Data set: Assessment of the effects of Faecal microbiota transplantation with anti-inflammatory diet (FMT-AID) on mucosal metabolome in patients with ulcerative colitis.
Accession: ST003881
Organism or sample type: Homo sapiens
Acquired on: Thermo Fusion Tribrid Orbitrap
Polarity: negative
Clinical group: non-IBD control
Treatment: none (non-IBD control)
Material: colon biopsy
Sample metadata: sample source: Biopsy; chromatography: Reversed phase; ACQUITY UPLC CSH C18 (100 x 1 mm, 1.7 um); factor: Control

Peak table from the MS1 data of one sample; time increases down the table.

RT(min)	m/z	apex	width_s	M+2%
11.35	325.1980	1.4e4	37	-
11.35	119.5745	1.3e4	9	-
11.38	578.2192	6.1e4	11	-
11.38	478.4112	5.9e4	11	-
11.38	478.1716	5.1e4	7	-
11.38	478.2680	4.5e4	9	-
11.38	608.2522	2.7e4	9	-
11.38	361.2154	2.6e4	11	-
11.38	130.9608	8.8e3	12	-
11.38	311.2303	8.0e3	12	-
11.41	616.3623	3.6e4	9	-
11.41	322.0942	1.7e4	7	-
11.41	136.8915	9.2e3	12	-
11.41	115.9345	8.6e3	11	-
11.41	239.1290	7.2e3	18	-
11.41	225.0171	6.1e3	12	-
11.44	391.2851	3.0e4	11	-
11.44	344.2808	2.7e4	7	-
11.44	115.9229	1.0e4	12	-
11.47	915.5854	2.6e4	9	-
11.47	622.3345	8.5e3	7	-
11.50	436.3014	9.5e4	12	-
11.50	436.2610	3.8e4	12	-
11.50	436.3801	3.4e4	9	-
11.50	436.2558	3.0e4	11	-
11.50	227.2017	1.8e4	11	-
11.50	325.2172	1.6e4	7	-
11.50	327.2907	1.1e4	7	-
11.53	566.2414	4.1e4	18	-
11.53	401.1426	3.5e4	11	-
11.53	409.2722	2.9e4	14	-
11.53	109.0705	2.7e4	11	-
11.53	257.2276	1.7e4	7	-
11.53	400.3431	1.4e4	7	-
11.53	572.2584	1.4e4	16	-
11.53	369.2050	1.4e4	7	-
11.53	109.0717	1.3e4	9	-
11.53	762.4753	1.0e4	7	-
11.56	486.2991	8.3e4	14	-
11.56	436.3887	3.3e4	12	-
